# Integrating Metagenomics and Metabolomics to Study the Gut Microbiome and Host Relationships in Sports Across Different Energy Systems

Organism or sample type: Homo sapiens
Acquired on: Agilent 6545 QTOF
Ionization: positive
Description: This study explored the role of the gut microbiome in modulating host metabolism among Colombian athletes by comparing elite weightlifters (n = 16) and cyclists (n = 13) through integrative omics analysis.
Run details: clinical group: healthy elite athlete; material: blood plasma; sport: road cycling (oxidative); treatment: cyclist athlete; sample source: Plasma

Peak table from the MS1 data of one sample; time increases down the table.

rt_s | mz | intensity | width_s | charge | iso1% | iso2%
830 | 416.367 | 1.3e3 | 18 | - | - | -
831 | 492.363 | 1.8e3 | 6 | - | - | -
831 | 658.510 | 1.5e3 | 12 | - | - | -
831 | 720.553 | 1.4e3 | 15 | - | - | -
831 | 71.086 | 1.4e3 | 8 | - | - | -
831 | 253.253 | 1.3e3 | 17 | - | - | -
831 | 282.280 | 1.3e3 | 10 | - | - | -
831 | 914.525 | 1.2e3 | 13 | - | - | -
831 | 101.060 | 1.2e3 | 7 | - | - | -
831 | 922.477 | 1.2e3 | 12 | - | - | -
832 | 507.366 | 4.0e3 | 12 | - | - | -
832 | 177.112 | 1.8e3 | 28 | - | - | -
832 | 794.522 | 1.6e3 | 6 | - | - | -
832 | 850.555 | 1.5e3 | 27 | - | - | -
832 | 719.573 | 1.4e3 | 44 | - | - | -
832 | 299.258 | 1.4e3 | 7 | - | - | -
832 | 907.496 | 1.4e3 | 46 | - | - | -
833 | 507.272 | 5.2e3 | 4 | - | - | -
833 | 910.517 | 1.5e3 | 9 | - | - | -
833 | 467.374 | 1.3e3 | 5 | - | - | -
833 | 332.352 | 1.2e3 | 9 | - | - | -
833 | 944.464 | 1.2e3 | 9 | - | - | -
833 | 675.508 | 1.1e3 | 24 | - | - | -
834 | 456.406 | 4.8e3 | 5 | - | - | -
834 | 388.395 | 4.7e3 | 6 | - | - | -
834 | 752.565 | 2.2e3 | 8 | - | - | -
834 | 825.558 | 2.1e3 | 24 | - | - | -
834 | 389.398 | 2.0e3 | 5 | - | - | -
834 | 816.641 | 1.9e3 | 29 | 1 | 69 | -
834 | 102.955 | 1.6e3 | 24 | - | - | -
834 | 716.563 | 1.2e3 | 10 | - | - | -
834 | 707.596 | 1.2e3 | 13 | - | - | -
834 | 813.545 | 1.1e3 | 6 | - | - | -
834 | 448.349 | 1.1e3 | 11 | - | - | -
835 | 750.503 | 2.1e3 | 8 | 1 | 73 | -
835 | 858.494 | 1.4e3 | 16 | - | - | -
835 | 921.457 | 1.4e3 | 39 | - | - | -
835 | 503.324 | 1.4e3 | 5 | - | - | -
835 | 778.568 | 1.2e3 | 7 | - | - | -
835 | 878.476 | 1.2e3 | 11 | - | - | -
